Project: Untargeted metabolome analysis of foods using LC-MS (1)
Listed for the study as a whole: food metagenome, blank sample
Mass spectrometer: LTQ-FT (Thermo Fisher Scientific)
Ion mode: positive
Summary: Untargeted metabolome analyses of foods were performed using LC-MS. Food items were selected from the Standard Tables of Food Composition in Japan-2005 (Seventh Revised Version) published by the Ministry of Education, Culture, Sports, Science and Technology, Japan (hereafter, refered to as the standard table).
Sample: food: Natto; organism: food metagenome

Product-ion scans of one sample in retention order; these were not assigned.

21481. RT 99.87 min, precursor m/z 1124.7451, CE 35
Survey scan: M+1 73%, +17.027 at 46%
430.1256 27
478.6885 8
653.3565 10
939.1829 48
1060.5341 69
1106.8901 100

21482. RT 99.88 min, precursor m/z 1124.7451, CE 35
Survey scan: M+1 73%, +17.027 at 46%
465.5211 51
529.3632 37
650.3734 41
696.4027 18
721.8723 31
735.6046 100
755.4718 96
812.6705 27
848.1414 27
976.7719 28
991.3818 23
1065.7188 22
1105.6525 27
1107.0631 68
1108.6326 13

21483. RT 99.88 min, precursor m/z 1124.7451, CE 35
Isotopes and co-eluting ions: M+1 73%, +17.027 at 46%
501.2783 89
537.2565 35
551.0245 95
666.3016 50
822.6860 33
1062.9862 30
1080.9219 53
1107.7461 100

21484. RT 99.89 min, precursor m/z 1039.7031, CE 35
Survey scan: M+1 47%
445.0604 31
451.2766 36
485.3345 34
584.8460 27
596.3387 30
670.6439 26
682.1430 25
687.0162 55
687.7032 25
688.6040 27
702.6997 30
711.3244 23
780.6724 44
810.8962 96
811.7660 72
813.5198 27
908.8129 100
924.4348 27
926.7029 34
957.5876 32
1011.6302 26
1021.7563 86

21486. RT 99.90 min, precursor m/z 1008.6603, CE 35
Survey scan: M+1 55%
441.2796 12
455.3019 4
536.2933 5
550.3475 6
554.4193 9
568.3453 14
582.3057 3
649.2836 9
653.4817 4
667.4869 25
671.4093 33
685.4395 100
764.4769 9
780.5442 11
782.3596 5
849.4493 18
859.4331 5
877.4943 28
895.5265 22
972.6060 5
980.6571 7
990.5503 70

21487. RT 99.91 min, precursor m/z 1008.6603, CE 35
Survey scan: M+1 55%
441.2599 9
455.2220 7
536.2670 7
550.2811 6
554.4099 7
568.3085 14
649.3337 9
667.4091 21
671.4455 31
685.4360 100
686.4438 13
764.3424 5
780.4326 10
782.3773 5
849.4697 19
859.4386 5
877.4381 29
878.5282 7
895.5287 21
980.6927 5
990.5361 58
991.6680 15

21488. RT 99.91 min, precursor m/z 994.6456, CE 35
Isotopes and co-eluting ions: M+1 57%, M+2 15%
441.2378 9
455.1990 7
456.2833 7
554.3636 6
555.3779 10
568.2988 6
569.3012 9
654.4885 12
667.5519 8
668.5514 13
671.5144 58
672.4468 100
673.4637 9
764.8254 6
765.5532 6
767.5586 8
836.5123 12
864.4999 18
878.4000 10
896.5389 22
977.5966 85
978.7271 10

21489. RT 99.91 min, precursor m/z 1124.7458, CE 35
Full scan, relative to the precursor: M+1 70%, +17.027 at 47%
736.3156 100
755.5187 82
766.6157 19
790.2281 25
810.7002 26
873.5419 44
891.8114 34
920.0120 91
995.9355 73
1044.0009 34
1059.7659 19
1087.9265 18

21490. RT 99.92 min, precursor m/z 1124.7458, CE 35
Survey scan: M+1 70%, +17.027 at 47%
451.3751 18
755.6895 20
766.3465 51
939.2115 18
994.4099 11
1007.7360 12
1061.5938 100
1090.6404 18
1107.3206 53
1108.0649 23

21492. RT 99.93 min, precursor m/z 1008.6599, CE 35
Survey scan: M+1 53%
441.2655 14
455.1956 7
554.3466 12
568.3016 18
569.3112 8
649.3744 8
667.4547 21
668.4277 8
671.4314 31
672.5613 9
685.4249 100
686.4840 34
780.3728 14
849.4154 19
850.4867 11
877.5883 25
878.5177 16
895.3994 25
896.3928 8
980.5316 9
990.5703 57
991.6704 37

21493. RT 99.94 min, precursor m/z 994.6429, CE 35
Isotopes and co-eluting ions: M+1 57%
441.2850 6
442.3333 6
554.3048 5
555.4012 8
569.2499 7
650.4180 6
653.4514 6
654.4500 8
667.3951 7
668.4137 13
671.4042 55
672.4481 100
765.4506 9
767.5172 8
836.4224 11
863.8682 7
864.5485 12
878.5826 6
896.5133 25
959.5486 6
977.5724 76
978.6504 7

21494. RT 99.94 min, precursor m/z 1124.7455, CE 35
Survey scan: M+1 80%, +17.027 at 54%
341.8483 6
578.2401 21
621.6434 8
623.5103 11
632.6084 17
755.6473 54
799.5405 10
810.2096 12
890.7979 21
1050.9348 8
1088.5635 13
1107.4882 100

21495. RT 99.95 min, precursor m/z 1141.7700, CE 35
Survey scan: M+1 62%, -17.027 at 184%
342.1607 14
405.2836 19
674.7102 27
758.3460 100
888.4196 23
944.2560 34
1000.2812 16
1097.7858 87

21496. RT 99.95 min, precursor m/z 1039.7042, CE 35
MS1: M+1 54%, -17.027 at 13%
351.9380 59
362.3154 40
391.0756 82
555.3877 24
573.4227 30
583.4716 20
611.5424 35
677.5591 33
682.2662 16
687.4482 100
698.6912 16
701.4082 22
711.3467 33
777.0575 29
863.0214 27
871.3638 14
907.5371 57
908.8340 14
928.5875 15
1003.6919 39
1006.1960 37
1021.5450 49

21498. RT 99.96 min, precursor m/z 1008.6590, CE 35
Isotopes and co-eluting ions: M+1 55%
441.2415 11
455.2018 8
550.2211 7
554.2618 11
568.3055 16
649.3993 10
667.4425 19
668.4680 8
671.4903 25
672.4616 9
685.4517 100
686.4658 42
780.5939 8
849.3733 15
850.4702 10
877.4431 29
878.5883 13
894.9081 8
895.5758 18
896.6210 13
990.5771 57
991.5728 44

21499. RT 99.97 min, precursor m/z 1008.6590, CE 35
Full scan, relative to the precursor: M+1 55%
441.3043 11
442.3142 10
568.2681 16
569.3396 24
570.3103 12
668.4487 18
669.3754 11
672.5165 24
673.4745 10
685.4130 51
686.4677 100
687.5236 43
781.3561 15
850.3865 21
851.4509 16
878.4281 34
879.5089 23
895.8685 13
896.6290 21
897.6227 22
991.5706 57
992.5886 67

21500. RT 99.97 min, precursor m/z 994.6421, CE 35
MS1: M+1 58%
441.3018 8
442.3188 6
554.3331 6
555.4341 8
569.3512 8
653.4806 7
654.4484 11
668.3674 14
671.4177 58
672.4880 100
673.5502 8
765.4237 8
767.5402 8
836.3989 14
864.4131 16
878.5157 6
895.8394 6
896.5249 23
959.4594 7
967.5046 6
977.5544 83
978.6987 8

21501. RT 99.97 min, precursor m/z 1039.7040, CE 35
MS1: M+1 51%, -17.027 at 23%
327.0205 56
439.9283 58
565.0723 53
585.5889 60
597.5590 37
688.6296 89
697.8184 34
700.7557 39
715.5050 23
808.5533 16
877.9888 100
880.7161 14
924.5844 53
926.4492 65
1021.6907 76

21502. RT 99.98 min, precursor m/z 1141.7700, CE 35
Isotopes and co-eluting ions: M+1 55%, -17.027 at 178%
496.1787 100
624.5295 70
842.8353 47
1078.0405 39
1104.8101 33
1123.5396 57

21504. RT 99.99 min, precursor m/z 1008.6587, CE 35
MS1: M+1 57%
441.3048 10
442.3214 12
555.4479 9
568.3866 12
569.4376 19
667.5566 10
668.3501 20
672.4960 23
673.5648 9
685.4349 50
686.4155 100
687.4147 58
781.5171 17
783.6768 10
850.4696 18
851.4739 14
878.5984 23
879.5715 29
896.5590 21
897.5221 24
991.5830 51
992.6376 81

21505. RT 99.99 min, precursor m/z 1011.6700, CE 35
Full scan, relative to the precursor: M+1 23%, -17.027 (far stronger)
442.3771 12
569.3683 12
570.3848 15
652.4609 11
668.5486 10
669.3965 14
670.5370 17
673.6031 12
685.6320 17
686.4260 43
687.4979 73
688.4301 43
783.5435 12
851.5199 15
852.4434 14
879.5405 13
880.6437 28
896.5670 12
897.7471 13
898.6561 16
992.8152 36
993.7474 100

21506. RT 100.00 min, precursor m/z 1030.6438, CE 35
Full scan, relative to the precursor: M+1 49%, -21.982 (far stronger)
391.4519 5
449.3948 3
463.3800 20
481.4857 5
580.4707 2
594.4963 17
643.5441 3
671.5432 4
688.5645 4
689.5934 4
693.6187 12
707.5484 66
714.6539 16
786.6025 100
804.5885 6
887.6765 4
917.6534 49
932.8921 5
942.7568 3
958.7825 20
1002.6912 16
1012.7891 17

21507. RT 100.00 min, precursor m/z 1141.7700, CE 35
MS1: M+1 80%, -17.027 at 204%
664.1481 35
715.6545 29
777.6481 100
793.6566 21
804.5383 28
942.8850 23
968.6929 34
1087.9668 28
1124.0568 42

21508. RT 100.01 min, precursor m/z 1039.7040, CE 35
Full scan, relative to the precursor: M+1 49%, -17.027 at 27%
450.8518 11
469.2138 6
484.1478 9
539.9790 10
582.4266 14
588.5425 6
590.4987 10
689.2599 17
699.2649 16
703.3878 100
796.5015 9
812.4124 14
813.9000 9
847.0591 6
909.3899 11
925.3397 6
927.4857 10
955.1953 5
1012.6169 8
1021.7756 10
1022.5367 44
1023.4950 5

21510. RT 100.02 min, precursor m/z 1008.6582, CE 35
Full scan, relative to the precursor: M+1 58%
441.3707 9
555.4649 10
568.2833 11
569.4143 13
650.4337 9
667.5826 9
668.4980 14
669.4896 13
672.4437 11
685.3834 42
686.4485 100
687.5284 59
781.2850 9
782.5096 10
850.3121 10
851.5122 14
878.4572 20
879.4792 22
896.6094 21
897.6130 29
991.5559 41
992.6064 80

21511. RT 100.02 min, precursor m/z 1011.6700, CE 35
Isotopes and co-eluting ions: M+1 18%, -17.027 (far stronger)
569.0463 21
570.3188 13
650.3674 13
668.4774 14
669.4476 20
673.3767 19
685.6461 28
686.4730 65
687.4777 100
688.4508 43
766.4702 14
782.5530 19
851.3799 16
878.8101 14
879.6436 34
880.5713 24
895.5630 13
897.4758 14
898.5980 20
975.5840 13
992.5762 46
993.6521 85

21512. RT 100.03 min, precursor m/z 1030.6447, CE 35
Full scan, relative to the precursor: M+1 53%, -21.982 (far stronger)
391.3568 7
463.3001 23
481.3438 4
580.4238 2
594.4296 17
643.5789 4
688.7027 4
689.6042 2
693.5948 9
707.5344 73
714.6179 18
786.5481 100
804.6251 7
887.7924 3
899.6636 2
917.6542 52
931.7061 3
932.7650 4
942.5531 2
958.7170 22
1002.7000 14
1012.7295 14

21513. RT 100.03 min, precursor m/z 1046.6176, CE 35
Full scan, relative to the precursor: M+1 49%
479.3286 11
610.3444 5
704.6300 4
707.3885 4
709.5784 9
721.6608 2
722.4917 4
723.5344 57
730.6871 10
800.5243 3
802.5167 100
803.5710 2
820.6102 6
931.5762 2
932.9015 7
933.6086 33
947.5712 3
948.6254 2
974.6140 19
1018.7643 16
1028.6267 13
1029.6940 3

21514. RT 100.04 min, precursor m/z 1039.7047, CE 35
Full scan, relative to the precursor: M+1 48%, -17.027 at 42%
344.1944 5
459.2739 11
487.2390 6
554.2308 6
566.6423 6
572.1492 12
582.2933 8
600.2341 6
685.3817 12
689.4333 17
697.1910 6
699.4377 14
703.4164 100
713.5632 5
796.3779 16
812.5385 7
881.4346 11
891.5486 11
909.4800 35
925.6708 6
927.4894 17
1022.4785 53

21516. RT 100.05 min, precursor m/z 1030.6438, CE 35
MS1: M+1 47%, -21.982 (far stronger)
391.4817 8
449.3541 3
463.3634 25
481.4643 3
580.4913 3
594.5574 16
643.6351 4
688.6773 3
689.6727 3
693.6415 9
707.5662 79
714.6418 20
786.5405 100
804.5281 6
887.7711 4
915.7002 3
917.6295 56
932.7782 5
942.8187 3
958.7008 25
1002.7961 17
1012.6807 16

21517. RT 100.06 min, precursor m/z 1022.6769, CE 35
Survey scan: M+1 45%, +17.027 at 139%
342.1068 8
437.2102 6
455.2109 17
522.2000 5
550.3187 9
568.3430 24
645.3978 7
663.3073 15
681.5092 18
699.5425 100
776.5308 4
778.4728 8
794.5225 10
796.3043 5
863.4451 10
873.4796 6
891.4645 31
907.5328 8
909.5441 26
986.5532 4
994.6453 6
1004.6050 56

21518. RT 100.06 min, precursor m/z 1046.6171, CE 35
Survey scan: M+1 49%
479.3905 8
610.5096 5
704.6055 3
705.5011 4
709.6019 6
723.0380 16
723.6895 37
730.5334 9
802.4539 100
803.5670 3
820.5214 5
903.7986 2
932.6763 4
933.5824 41
947.5209 3
948.5970 4
974.1208 4
974.7358 14
1002.8356 3
1018.6414 14
1028.2062 4
1028.8131 6

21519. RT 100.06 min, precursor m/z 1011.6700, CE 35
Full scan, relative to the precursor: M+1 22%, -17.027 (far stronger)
441.3387 11
556.3817 16
569.4827 15
570.2887 16
571.4526 18
669.3527 12
673.3925 12
685.6744 20
686.4243 51
687.4768 81
688.5027 62
782.5491 12
783.6056 11
851.5416 12
852.5748 19
879.5745 19
880.6202 33
897.8142 16
898.6184 24
983.6523 12
992.8997 35
993.6216 100

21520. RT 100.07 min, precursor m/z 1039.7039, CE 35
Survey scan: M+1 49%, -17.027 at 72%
459.1616 6
469.0828 5
525.6215 4
572.2963 16
582.4213 5
600.2363 8
685.4401 10
689.2762 6
699.3116 8
703.4288 100
778.3206 7
796.3290 16
812.4021 9
881.4070 18
891.4940 6
909.3962 18
925.5323 5
927.5181 15
1004.7329 7
1012.8358 5
1022.0374 6
1022.6990 63

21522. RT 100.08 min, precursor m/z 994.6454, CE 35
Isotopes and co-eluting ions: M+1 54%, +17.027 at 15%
441.3241 8
455.2086 7
508.2480 5
536.1702 5
554.3984 11
568.2615 8
643.4100 6
649.2905 5
653.3726 14
667.4073 18
671.4465 100
764.3908 7
766.5724 6
782.4104 4
835.4886 17
863.6105 12
877.4449 7
895.5626 17
958.5980 6
966.5717 4
976.0616 6
976.6718 52

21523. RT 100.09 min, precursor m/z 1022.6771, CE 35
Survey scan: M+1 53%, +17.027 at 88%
342.0939 6
409.3900 4
437.1959 5
455.2195 18
522.2426 4
550.2018 11
568.3602 29
584.4445 3
663.3484 10
681.4613 23
698.8936 4
699.5391 100
760.3422 4
778.4574 10
794.4230 16
796.4354 4
863.4293 11
873.4010 7
891.5746 22
909.4889 22
994.5410 5
1004.6425 57

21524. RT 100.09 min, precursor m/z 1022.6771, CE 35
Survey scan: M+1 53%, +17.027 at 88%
455.2941 15
456.3099 10
550.2673 12
568.3488 20
569.4003 16
664.2808 7
681.4905 11
682.5558 25
699.4539 63
700.4644 100
794.5156 8
795.5826 12
797.3737 6
863.4451 13
864.4897 24
874.4076 16
892.6278 38
909.7008 10
910.4738 18
995.6699 8
1004.7222 13
1005.7012 69

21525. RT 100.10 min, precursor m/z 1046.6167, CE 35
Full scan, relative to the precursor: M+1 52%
479.2081 10
610.4471 7
704.6539 6
709.4921 6
721.6355 4
722.9536 18
723.6212 44
730.6204 6
800.5444 5
801.7458 13
802.5242 100
819.9651 3
903.7523 3
931.6476 5
932.8223 6
933.5820 34
947.7388 3
974.6414 20
1017.8228 4
1018.7910 15
1027.7678 4
1028.6924 12

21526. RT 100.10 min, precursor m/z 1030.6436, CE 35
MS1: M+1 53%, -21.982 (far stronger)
391.3466 9
463.3796 23
464.3824 6
594.4653 18
595.5239 7
693.5449 11
694.5292 6
707.5416 73
708.6869 39
714.6320 15
715.6620 14
786.5608 100
787.5529 74
804.6786 8
917.6725 37
918.6934 36
958.7605 16
959.7122 16
1002.7289 8
1003.6866 12
1012.6245 11
1013.7289 12

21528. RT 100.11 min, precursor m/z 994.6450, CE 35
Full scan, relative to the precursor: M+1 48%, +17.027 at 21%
441.2188 12
455.2374 6
508.1765 4
536.2503 7
554.3440 11
568.2998 7
635.4161 4
643.4610 14
649.4117 6
653.4938 11
667.3529 14
671.5133 100
685.3160 4
764.3730 7
766.4717 9
835.5883 12
863.4625 16
877.4728 6
895.4202 17
958.5806 6
966.6902 6
976.6323 64

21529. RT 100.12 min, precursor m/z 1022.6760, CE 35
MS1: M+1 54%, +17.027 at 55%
342.1400 5
437.2179 6
455.3639 17
473.2061 4
522.1226 4
550.3232 12
568.2805 27
663.3570 7
681.2919 19
699.5398 100
778.5406 10
794.1597 6
794.8033 7
796.4659 6
845.3285 4
863.4435 11
873.4340 5
891.5154 28
909.6018 21
986.6099 5
994.5814 5
1004.5735 50

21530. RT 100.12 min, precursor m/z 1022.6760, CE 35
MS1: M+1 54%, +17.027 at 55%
437.2611 10
455.2960 23
456.4250 14
568.3688 24
569.4318 20
664.3925 8
681.4537 18
682.2719 15
699.4979 90
700.4910 100
779.0182 13
795.5822 27
796.9213 8
864.4825 13
874.7938 9
891.4414 10
892.5260 23
909.9331 7
910.6088 28
995.5728 9
1004.8875 21
1005.6155 89

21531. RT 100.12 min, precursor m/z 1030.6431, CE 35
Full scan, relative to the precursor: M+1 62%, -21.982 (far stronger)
449.2156 9
463.3431 34
464.3835 10
594.5159 15
595.5122 10
693.5474 15
694.5630 7
707.5590 85
708.5665 40
714.5481 17
715.6192 9
786.5322 100
787.5365 75
917.6132 36
918.7306 47
932.7122 7
958.6477 20
959.7144 19
1002.7056 12
1003.7759 12
1012.5405 6
1013.5439 16

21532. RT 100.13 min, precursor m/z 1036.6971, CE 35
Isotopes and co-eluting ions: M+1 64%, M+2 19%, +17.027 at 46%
483.0044 8
554.3851 19
578.1724 13
596.2460 12
667.5469 10
677.6392 8
685.4816 100
695.4556 17
699.5631 8
709.5003 15
808.6606 17
810.5118 9
859.6053 8
877.4524 11
887.2990 9
905.4402 54
921.3942 26
923.6282 29
937.7852 14
1008.5891 11
1018.0718 9
1018.7506 89

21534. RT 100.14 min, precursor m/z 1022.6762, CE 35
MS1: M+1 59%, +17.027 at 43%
437.1011 9
455.2319 29
550.2974 17
551.3423 13
568.3242 27
569.3428 21
663.1982 8
664.4542 10
680.9273 8
681.6665 15
682.5750 17
699.4521 84
700.4250 100
779.4573 15
863.5542 9
864.4811 13
891.6133 13
892.5206 23
909.3802 18
910.5715 29
1004.6321 25
1005.6835 89

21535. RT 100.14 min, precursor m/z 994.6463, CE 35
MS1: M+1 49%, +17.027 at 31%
423.2734 6
441.2839 11
455.1470 7
536.3409 7
540.4454 5
554.3284 13
568.2878 10
643.3842 26
649.3035 5
653.5052 14
657.3889 5
667.4207 14
671.4507 100
764.4512 7
766.5428 9
835.4471 15
863.4562 21
877.4822 5
881.6819 4
895.5771 17
958.5448 4
976.5730 75

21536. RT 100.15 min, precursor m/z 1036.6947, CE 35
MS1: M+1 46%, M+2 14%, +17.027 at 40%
395.4212 7
409.2280 6
441.2271 14
483.2200 9
509.4288 6
554.4248 15
570.2253 6
578.2279 6
596.4543 20
667.5560 7
677.4513 7
685.4092 100
695.3810 9
806.4519 7
808.4851 18
877.3750 27
887.5658 20
905.4508 54
919.6962 6
921.5223 8
923.6808 30
1018.6001 80

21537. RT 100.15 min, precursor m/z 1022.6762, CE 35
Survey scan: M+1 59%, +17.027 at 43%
455.2235 33
456.2426 22
551.3757 16
568.2147 17
569.4435 53
570.2751 15
682.5211 25
683.4559 19
699.4520 50
700.4597 100
701.4904 59
777.4733 16
794.7223 14
795.6116 17
796.5739 28
864.3149 20
892.2162 24
893.4109 33
910.7739 25
911.6233 24
1005.6296 45
1006.7094 52

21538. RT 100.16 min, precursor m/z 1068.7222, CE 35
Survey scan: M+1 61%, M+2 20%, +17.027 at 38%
367.3333 20
384.3581 9
496.9958 25
586.4044 9
609.1532 11
612.8214 8
636.1355 22
657.4572 23
693.7803 14
697.4919 23
708.2152 34
715.3312 13
724.9744 19
726.5640 53
734.3342 22
801.6312 12
823.5669 16
826.3179 9
1024.2434 22
1030.7572 11
1032.6375 23
1050.6768 100

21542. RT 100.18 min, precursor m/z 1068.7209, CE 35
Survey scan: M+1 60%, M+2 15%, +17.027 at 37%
685.6108 22
704.6646 6
718.0602 7
726.5178 11
727.5940 40
744.6014 8
752.8810 11
795.1747 6
824.7816 13
879.4395 3
919.7413 16
935.0408 14
937.5939 52
955.4355 18
969.4104 23
1050.5591 100
1051.5819 21

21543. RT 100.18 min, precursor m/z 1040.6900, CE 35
459.2578 10
469.1278 5
487.1844 4
526.2219 3
554.2806 5
572.2537 11
582.2697 6
600.2820 4
681.2858 6
685.3922 15
699.3575 9
703.4643 100
778.4382 4
796.3811 7
812.4335 8
881.4403 10
891.4402 5
909.4814 17
927.2657 19
1004.6240 3
1021.9189 13
1022.5298 45

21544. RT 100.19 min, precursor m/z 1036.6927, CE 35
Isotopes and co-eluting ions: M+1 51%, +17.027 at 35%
466.4277 10
483.3645 10
554.2618 15
596.3710 19
597.4952 25
668.4554 11
678.4498 12
685.5790 61
686.4229 56
696.3920 14
710.3155 9
807.8430 10
809.5597 22
811.5980 10
878.4869 11
905.6620 17
906.6367 43
922.5624 15
924.6168 20
1009.7935 12
1018.9374 31
1019.6830 100

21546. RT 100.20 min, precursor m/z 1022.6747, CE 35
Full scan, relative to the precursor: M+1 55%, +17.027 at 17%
455.2625 23
456.2855 29
551.2255 16
568.3937 24
569.3928 33
664.3666 16
681.3519 13
682.4392 32
683.3986 16
699.4796 40
700.4547 100
701.5132 44
779.3828 15
795.4042 12
796.5586 13
865.2605 13
892.4905 20
893.5248 26
910.5095 31
911.6718 21
1005.6266 42
1006.7404 45

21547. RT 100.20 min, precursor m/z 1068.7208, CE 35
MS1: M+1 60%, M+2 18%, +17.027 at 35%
391.3796 15
436.5229 21
500.9473 17
550.2252 18
611.7213 77
707.4542 35
726.3565 62
742.5629 21
750.7119 27
824.6398 41
938.8016 55
995.3079 47
1025.7228 18
1032.8291 100
1050.7151 94

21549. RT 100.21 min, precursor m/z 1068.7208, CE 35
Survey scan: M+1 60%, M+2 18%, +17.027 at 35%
512.4939 37
526.0127 42
569.3455 78
583.2728 31
620.8048 100
704.6854 30
714.7073 38
885.7180 13
910.7031 93
1041.5933 35
1051.6124 80

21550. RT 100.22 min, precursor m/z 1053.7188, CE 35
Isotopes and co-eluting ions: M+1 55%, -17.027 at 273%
577.4102 6
599.0082 6
676.5947 7
686.8473 7
693.7004 8
694.6888 9
702.1063 13
711.2563 7
712.1823 7
712.9258 7
752.6807 6
782.3971 7
807.6929 9
809.3553 6
824.9174 17
825.6105 20
839.6923 25
922.7155 11
997.9631 7
1017.5012 13
1034.6582 15
1035.7308 100

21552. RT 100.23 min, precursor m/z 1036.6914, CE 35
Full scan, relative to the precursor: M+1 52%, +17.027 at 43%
442.3456 7
483.1514 9
554.2720 11
555.5277 11
597.4471 15
678.3052 11
685.4105 63
686.5121 70
695.4218 7
696.5057 11
809.7142 13
860.4491 8
878.4585 12
888.2034 9
905.5310 7
906.5419 32
922.6438 9
924.6394 13
1001.6768 11
1009.1117 7
1018.6619 11
1019.7095 100

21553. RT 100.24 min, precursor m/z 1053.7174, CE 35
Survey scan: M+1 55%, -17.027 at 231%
437.2129 6
486.2501 8
555.3457 6
598.3757 6
599.2364 8
674.2861 6
687.1580 11
688.5498 6
694.4625 7
700.5405 7
702.4182 14
712.7257 11
806.9620 8
824.7651 14
825.6238 8
919.8519 5
922.4691 8
947.4509 6
1008.7687 6
1017.6652 13
1034.4989 9
1035.5908 100

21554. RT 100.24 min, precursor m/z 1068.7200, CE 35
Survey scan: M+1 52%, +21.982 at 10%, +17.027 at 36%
371.2946 7
576.9233 11
594.6335 9
686.3528 26
694.6068 7
695.5818 7
696.7406 12
699.3187 25
717.0441 8
726.5389 16
727.3322 14
771.5150 10
810.4468 8
825.0321 33
839.4199 10
885.9927 6
927.9957 11
955.7190 12
956.4813 16
981.5586 12
1026.4802 12
1051.6365 100

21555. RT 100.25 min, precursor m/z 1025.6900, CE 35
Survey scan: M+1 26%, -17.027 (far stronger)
437.4104 9
456.2852 24
568.2328 12
569.3925 21
570.3276 16
571.3041 10
682.4292 20
683.4143 32
684.5427 22
699.4379 27
700.5587 55
701.4863 100
702.4857 48
780.5226 16
865.9598 10
892.6598 11
893.4768 31
894.4590 18
911.6416 17
912.6154 28
1006.6274 35
1007.6023 93

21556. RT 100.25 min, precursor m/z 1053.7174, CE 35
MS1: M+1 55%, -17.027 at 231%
324.2187 19
370.1256 10
441.0675 17
473.3983 13
485.2054 12
572.3772 10
596.3693 30
618.6608 31
677.1685 11
703.3094 28
717.6189 46
761.9031 14
790.0669 17
792.5682 16
808.7095 11
852.3595 11
895.1057 40
905.2206 29
923.5681 45
941.3621 34
1018.5419 14
1036.5679 100

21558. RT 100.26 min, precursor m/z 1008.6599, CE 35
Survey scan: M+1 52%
423.2536 4
427.2419 4
437.2295 4
441.2970 12
455.1498 5
536.3325 5
550.2438 4
554.5516 8
568.4548 14
649.2334 7
667.4047 20
671.3835 24
685.4177 100
764.3317 9
780.4474 10
849.5521 11
859.4135 6
877.4801 25
895.4374 21
972.5878 5
980.5914 5
990.5740 64

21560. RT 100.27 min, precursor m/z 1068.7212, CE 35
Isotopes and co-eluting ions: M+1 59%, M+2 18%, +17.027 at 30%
398.7662 15
513.7263 4
600.7275 11
667.6363 10
707.7652 23
708.8376 37
713.3320 19
728.3760 12
813.4915 11
824.4595 8
900.7729 8
1025.3752 19
1033.4719 28
1051.6948 100
